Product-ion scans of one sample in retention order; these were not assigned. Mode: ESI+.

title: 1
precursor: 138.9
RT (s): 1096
peak_mz	rel. int.
68.9	3
78.8	3
80.9	3
82.9	2
92.9	9
94.9	14
96.8	63
97.8	17
110.4	4
111.0	18
116.9	2
118.2	2
121.0	100
138.9	65

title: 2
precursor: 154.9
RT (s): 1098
peak_mz	rel. int.
66.8	2
71.0	1
80.9	3
84.9	1
92.8	3
94.9	18
96.9	5
98.8	8
108.9	41
111.0	12
112.8	15
113.8	100
118.9	2
122.8	3
126.9	8
136.9	59
154.9	3

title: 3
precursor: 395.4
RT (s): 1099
peak_mz	rel. int.
133.0	13
135.0	10
145.0	61
146.9	42
157.1	19
159.0	38
161.0	34
165.0	10
173.2	19
179.1	17
185.0	19
187.1	29
189.4	10
199.1	34
201.1	27
213.1	34
227.2	27
241.2	47
247.2	14
255.1	53
259.4	10
283.2	31
287.4	11
297.3	39
299.3	15
307.2	12
313.4	14
319.3	16
327.4	13
333.3	11
335.1	16
337.1	26
349.2	16
353.2	22
359.2	31
377.1	100

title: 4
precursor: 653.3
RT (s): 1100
peak_mz	rel. int.
264.3	17
317.1	23
321.3	20
379.0	19
387.0	26
403.2	33
419.2	49
423.2	34
425.4	43
428.5	23
437.4	25
467.0	40
479.2	50
481.3	49
488.5	37
491.3	29
495.4	97
505.3	26
509.3	36
519.5	32
523.3	30
535.3	25
537.2	25
539.4	17
551.2	43
564.9	21
565.5	37
591.3	36
592.4	20
593.5	45
595.4	62
607.2	34
621.3	26
634.8	100
635.6	67
653.6	59

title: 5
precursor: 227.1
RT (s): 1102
peak_mz	rel. int.
71.0	1
82.8	2
97.0	2
108.9	8
122.8	9
125.1	3
131.0	2
133.0	1
134.9	4
139.0	3
140.8	2
145.0	3
146.9	4
149.1	4
151.2	1
153.0	4
154.9	2
156.9	2
162.9	5
167.0	8
169.0	100
170.0	1
171.0	9
173.2	4
181.0	16
183.0	2
185.0	6
185.9	5
191.1	11
195.2	3
199.0	14
205.8	1
206.8	1
209.1	59
212.0	4
226.8	3

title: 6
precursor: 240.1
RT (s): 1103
peak_mz	rel. int.
78.8	5
80.9	20
82.9	19
84.9	8
95.0	83
96.9	10
108.9	100
123.0	24
138.9	4
141.8	2
153.0	2
156.1	2
158.0	3
161.0	2
164.3	4
165.2	16
170.0	3
178.1	4
178.8	2
181.2	3
182.4	11
183.0	86
194.0	13
195.0	2
197.2	4
198.2	11
199.0	14
204.2	8
212.1	19
219.1	7
222.1	37
223.0	7
225.0	4
226.1	2
231.2	3
240.2	74

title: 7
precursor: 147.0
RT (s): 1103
peak_mz	rel. int.
81.0	2
87.0	3
90.8	3
104.9	35
105.8	100
117.0	2
118.9	90
126.0	8
128.9	8
130.0	1
131.9	1
134.7	2
147.0	26

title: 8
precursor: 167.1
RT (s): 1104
peak_mz	rel. int.
57.0	1
73.0	1
80.9	2
82.9	1
84.8	1
92.8	3
95.0	8
96.9	4
105.1	2
106.8	28
108.4	5
109.0	19
110.9	15
120.9	39
123.0	43
124.9	29
125.9	14
130.8	2
139.0	42
146.3	4
147.0	2
149.1	100
151.7	1
167.1	3

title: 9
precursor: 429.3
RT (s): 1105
peak_mz	rel. int.
132.9	2
173.1	2
175.1	4
177.1	5
189.1	5
193.1	3
199.0	3
203.2	3
215.0	3
221.1	2
229.2	6
241.2	2
243.1	3
247.2	5
253.2	4
255.0	3
257.2	3
271.1	3
279.2	3
281.2	5
285.3	4
295.2	6
299.1	3
301.1	3
317.3	5
327.3	3
331.2	3
333.3	4
341.2	10
345.1	2
368.3	4
369.3	9
383.2	11
385.4	60
393.3	30
411.3	100

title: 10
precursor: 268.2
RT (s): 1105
peak_mz	rel. int.
76.8	4
80.8	27
82.3	4
82.9	7
84.9	7
95.0	51
96.9	10
109.0	34
110.9	5
121.1	5
122.9	39
137.0	8
151.2	5
154.1	8
169.0	15
169.9	4
184.9	4
193.0	11
209.2	14
210.0	13
211.1	36
222.1	12
223.5	4
224.1	5
225.3	33
226.0	13
226.9	23
232.5	10
239.3	7
240.1	10
246.8	5
250.1	100
251.2	10
252.0	6
253.1	10
268.2	47

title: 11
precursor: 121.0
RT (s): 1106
peak_mz	rel. int.
78.9	12
92.9	100
104.9	47
120.9	45

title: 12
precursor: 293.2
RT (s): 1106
peak_mz	rel. int.
95.0	2
120.7	2
123.0	5
134.9	3
139.0	3
146.8	4
149.0	3
159.1	2
162.9	15
165.0	9
173.1	3
177.0	18
191.1	3
195.0	3
205.2	10
207.0	3
211.0	2
215.1	4
217.1	2
219.0	4
221.2	4
223.2	13
229.1	3
231.1	7
233.1	43
235.2	16
247.0	6
249.1	4
249.7	3
251.0	6
252.1	4
257.1	15
264.9	7
275.1	100
276.0	2
293.4	4

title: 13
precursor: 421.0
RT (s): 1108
peak_mz	rel. int.
176.1	4
179.0	6
187.2	4
206.8	6
209.0	15
221.1	4
223.0	5
247.1	6
253.1	5
258.0	6
263.1	4
264.9	9
277.1	5
280.5	4
281.3	6
291.1	12
299.3	11
307.1	8
321.1	10
323.1	15
333.2	19
335.1	8
347.1	13
359.1	10
361.2	50
363.2	6
365.4	6
375.3	29
377.2	4
379.2	10
380.2	6
385.1	22
402.3	47
403.2	100
412.5	10
421.3	11

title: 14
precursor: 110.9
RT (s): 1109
peak_mz	rel. int.
54.9	3
66.6	2
68.8	17
82.9	16
90.2	100
92.9	16
99.2	11
110.9	23

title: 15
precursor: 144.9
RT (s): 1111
peak_mz	rel. int.
84.9	2
103.8	100
104.9	1
116.9	19
124.3	4
127.0	4
130.0	2
143.1	1
144.9	12

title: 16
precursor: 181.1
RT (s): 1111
peak_mz	rel. int.
56.8	1
80.9	7
82.9	2
92.7	2
94.9	4
96.9	4
106.8	8
109.0	5
110.9	6
121.0	27
122.9	44
125.0	8
135.1	19
137.0	7
138.9	26
139.8	11
145.0	2
153.0	7
163.1	100
165.9	2

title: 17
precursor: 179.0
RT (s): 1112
peak_mz	rel. int.
95.0	5
106.9	4
109.0	4
119.0	3
120.9	9
122.9	5
133.0	5
135.0	4
136.1	3
136.9	100
137.9	10
147.0	1
151.0	11
161.0	62
179.0	4

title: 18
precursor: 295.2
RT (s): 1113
peak_mz	rel. int.
107.0	4
122.9	11
136.9	5
147.2	3
150.9	3
157.1	4
159.2	3
170.9	4
177.1	3
179.0	6
185.0	5
195.0	4
197.0	3
201.1	4
203.2	4
207.0	17
208.9	6
211.1	3
213.2	3
215.1	3
219.1	6
221.2	5
225.1	3
233.1	3
235.1	14
236.5	13
237.1	34
249.0	10
251.2	6
252.1	3
253.4	4
254.1	6
259.1	12
267.1	11
277.0	100
277.6	3

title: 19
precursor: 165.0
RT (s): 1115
peak_mz	rel. int.
80.9	7
82.7	1
85.0	2
89.1	1
92.9	6
94.9	17
104.8	7
107.0	39
109.0	33
112.1	1
119.1	12
120.8	18
122.9	100
123.8	12
129.0	1
133.1	2
137.0	79
141.7	1
147.0	80
165.1	9

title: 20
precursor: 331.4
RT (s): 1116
peak_mz	rel. int.
268.3	12
269.2	25
270.2	100
285.1	1
313.2	7

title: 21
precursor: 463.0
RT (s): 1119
peak_mz	rel. int.
176.9	5
199.0	3
205.1	3
243.3	2
250.2	4
253.8	2
263.3	3
283.5	8
286.9	12
305.2	3
323.3	3
331.0	3
348.2	2
348.9	2
361.2	4
375.3	9
376.3	3
381.5	2
383.2	3
389.5	2
391.3	2
399.4	4
401.2	3
403.2	8
405.2	8
408.8	5
416.3	2
417.3	12
418.7	4
422.1	6
427.3	14
431.3	3
435.5	9
444.3	10
445.4	100
453.4	3

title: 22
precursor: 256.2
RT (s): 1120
peak_mz	rel. int.
73.9	6
78.8	8
83.0	14
84.0	6
88.0	100
97.0	20
100.0	10
101.9	98
107.0	15
111.0	6
115.9	39
123.0	7
130.0	14
137.0	33
138.8	17
144.0	12
148.0	6
148.9	5
153.0	9
169.0	5
172.1	24
178.1	8
186.2	24
192.5	6
198.0	17
200.1	15
210.0	8
212.1	8
214.1	39
214.9	37
226.9	19
228.3	8
238.2	100
239.1	14
242.1	12
256.1	17

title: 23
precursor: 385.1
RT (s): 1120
peak_mz	rel. int.
122.8	19
137.7	6
139.0	7
150.9	11
164.0	15
178.9	13
181.0	12
183.0	7
193.0	6
194.8	6
196.9	6
223.1	15
226.1	14
229.2	9
255.1	71
265.2	6
267.2	13
268.1	6
272.1	9
282.3	7
283.3	8
285.0	8
311.2	31
323.7	7
324.4	29
325.2	23
327.2	6
339.1	22
340.1	16
341.4	19
343.9	15
349.2	25
353.2	9
355.3	6
367.1	100
380.2	9

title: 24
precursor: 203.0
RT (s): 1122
peak_mz	rel. int.
78.8	1
80.9	6
92.9	4
94.9	32
97.0	1
105.0	13
106.8	34
108.9	36
119.0	35
121.0	17
122.9	5
133.0	46
135.0	4
143.0	1
144.9	5
147.0	100
157.0	5
159.0	6
161.0	64
161.9	3
174.4	6
175.0	72
185.1	28
187.9	2
203.0	2

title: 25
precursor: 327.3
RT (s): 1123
peak_mz	rel. int.
98.9	7
132.9	7
138.9	6
147.1	7
161.1	4
173.1	6
176.9	5
187.2	6
197.1	10
201.1	6
215.2	6
221.0	6
227.1	5
229.1	8
234.9	8
238.9	9
243.2	8
249.0	9
250.9	8
253.2	10
255.2	13
257.6	9
266.2	22
267.0	17
268.3	7
269.2	18
271.2	4
280.1	4
281.0	25
282.2	13
283.1	5
285.2	8
291.3	12
299.1	12
309.1	100
327.4	9

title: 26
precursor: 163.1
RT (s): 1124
peak_mz	rel. int.
55.0	1
56.9	5
78.8	2
80.9	20
83.0	3
88.9	2
90.6	1
92.9	7
94.9	6
97.0	1
101.0	3
105.0	22
106.9	60
117.0	3
119.0	2
120.9	85
121.9	7
124.9	1
127.1	1
130.1	2
132.9	2
135.0	67
142.2	4
145.0	100
163.1	9

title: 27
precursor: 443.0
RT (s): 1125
peak_mz	rel. int.
137.0	8
181.0	9
197.0	8
215.0	8
221.1	8
223.0	14
237.0	10
249.0	8
251.3	8
255.1	18
271.1	12
283.1	9
284.6	9
305.0	7
311.1	10
312.5	9
313.2	19
327.2	8
341.1	7
343.3	10
344.4	13
348.5	8
365.2	12
367.1	7
381.4	15
382.5	8
383.2	13
384.5	7
393.2	10
397.2	16
407.5	9
409.2	11
415.0	11
422.2	7
424.3	28
425.2	100

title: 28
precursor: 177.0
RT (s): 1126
peak_mz	rel. int.
83.0	1
88.9	3
91.0	1
93.0	3
94.9	3
106.9	13
108.9	2
116.9	1
118.9	11
121.0	22
131.0	3
132.8	7
135.0	35
135.8	2
147.0	1
148.9	28
159.1	100
177.0	4

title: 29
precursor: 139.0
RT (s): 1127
peak_mz	rel. int.
56.9	2
68.9	3
78.8	3
80.9	6
82.9	3
92.9	10
94.9	15
96.9	44
97.8	21
109.0	4
110.9	20
113.9	1
121.0	100
139.0	23

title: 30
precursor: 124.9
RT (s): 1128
peak_mz	rel. int.
54.9	1
58.9	2
66.9	2
68.8	6
78.7	2
80.9	5
82.8	12
84.7	1
96.9	74
97.5	1
106.9	100
124.9	13

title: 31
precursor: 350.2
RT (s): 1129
peak_mz	rel. int.
107.8	3
108.9	12
123.0	12
125.9	68
165.1	3
179.0	30
180.0	2
189.1	9
197.0	43
207.1	16
218.3	1
233.4	1
236.1	2
238.0	1
252.0	2
261.2	2
262.0	2
264.2	1
265.0	1
266.1	2
276.1	1
280.1	2
290.2	3
294.2	5
309.2	4
314.2	2
322.1	4
332.1	100
333.4	3
336.1	1
350.3	2

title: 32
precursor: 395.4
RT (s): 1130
peak_mz	rel. int.
131.0	15
133.0	20
135.1	12
145.0	52
147.0	22
148.9	17
159.0	52
161.0	17
163.0	14
173.0	35
175.0	12
177.1	14
185.0	17
187.0	30
199.1	24
201.0	24
213.0	44
227.1	24
241.1	37
247.2	12
255.3	66
261.2	18
269.3	20
273.1	15
283.3	16
297.2	27
299.3	14
315.4	20
333.2	15
335.2	15
339.2	17
351.2	16
353.4	17
359.2	21
367.3	14
377.2	100

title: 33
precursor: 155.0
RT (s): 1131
peak_mz	rel. int.
70.8	2
80.8	3
84.8	4
92.8	3
94.9	16
96.2	1
96.8	5
99.0	5
109.0	41
111.0	12
112.9	12
113.8	100
119.0	2
123.0	3
127.0	9
134.0	4
136.9	84
139.8	2
154.9	3

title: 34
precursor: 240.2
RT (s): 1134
peak_mz	rel. int.
68.9	2
71.0	6
76.8	2
78.9	3
80.9	20
82.9	18
84.9	9
94.9	83
96.8	9
98.9	2
109.0	55
110.0	2
112.0	2
123.0	21
138.1	2
165.1	14
176.2	7
176.9	2
179.9	5
180.9	2
183.1	75
184.1	5
186.7	3
194.0	7
195.3	2
198.3	13
199.0	6
204.1	10
205.0	4
210.9	4
212.1	27
213.0	3
219.2	1
222.1	34
223.0	5
240.2	100

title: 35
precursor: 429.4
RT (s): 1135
peak_mz	rel. int.
172.9	3
175.0	3
177.1	3
189.1	4
193.0	3
199.2	5
215.2	3
217.1	3
221.1	4
229.1	4
243.2	3
253.1	4
257.1	7
271.2	6
273.2	3
281.2	3
283.3	3
285.2	3
289.2	3
295.3	3
299.2	4
301.2	5
303.3	3
311.3	4
313.2	6
327.3	3
341.2	7
367.4	3
368.5	3
369.4	12
383.3	8
385.3	54
393.4	40
399.3	3
411.3	100
412.3	3

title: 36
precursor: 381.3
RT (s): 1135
peak_mz	rel. int.
159.0	6
163.2	5
167.1	5
178.9	4
181.1	5
193.1	5
201.2	7
205.1	5
207.1	5
222.9	6
249.3	5
251.1	13
253.2	5
258.9	5
261.4	4
265.2	7
275.1	8
279.2	10
281.0	7
289.3	9
293.3	15
299.0	8
307.1	14
309.1	13
311.2	17
317.2	7
319.2	5
321.2	23
323.1	34
326.1	4
335.3	24
337.4	10
345.3	24
351.1	6
353.4	6
363.1	100

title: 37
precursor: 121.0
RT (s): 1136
peak_mz	rel. int.
78.9	10
90.9	2
92.9	100
102.9	2
104.9	39
120.9	38

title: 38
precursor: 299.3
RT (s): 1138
peak_mz	rel. int.
98.9	22
123.0	4
139.0	4
140.9	4
144.8	5
153.1	4
154.9	7
159.0	4
177.1	4
187.0	8
189.1	6
195.1	8
199.0	5
200.0	17
201.2	4
210.8	7
213.1	6
238.2	20
239.2	7
240.6	9
253.2	25
254.1	30
255.0	6
256.0	8
257.1	9
257.9	6
262.7	9
268.3	100
269.3	4
271.2	9
278.2	4
279.1	5
280.1	5
281.2	69
282.3	47
283.1	4

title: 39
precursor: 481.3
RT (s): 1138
peak_mz	rel. int.
179.0	6
223.1	9
239.1	7
249.1	6
265.1	10
267.3	20
277.2	9
279.4	7
293.3	11
295.2	9
307.3	5
309.2	11
320.9	8
325.3	7
337.1	6
349.3	10
353.3	5
363.3	14
365.7	6
377.2	7
379.2	14
381.3	5
383.1	6
393.3	10
407.3	21
409.5	6
421.1	21
423.2	24
435.2	11
439.9	5
445.3	35
453.3	9
463.3	100
472.0	27
472.6	6
481.2	9

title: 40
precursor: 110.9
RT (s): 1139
peak_mz	rel. int.
54.9	6
66.8	4
68.9	32
82.9	23
89.7	32
90.3	100
92.9	24
99.3	9
110.9	37

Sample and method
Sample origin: Hypericum perforatum
Acquired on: LTQ
Preparation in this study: Botanical extracts fractionated by chromatography, selected by DPPH antioxidant assay; LC-MS/MS on an LTQ instrument.
Material: aerial parts
Method: LTQ LC-MS/MS
Data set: Incorporating LC-MS/MS Analysis and the Dereplication of Natural Product Samples into an Upper-Division Undergraduate Laboratory Course
MassIVE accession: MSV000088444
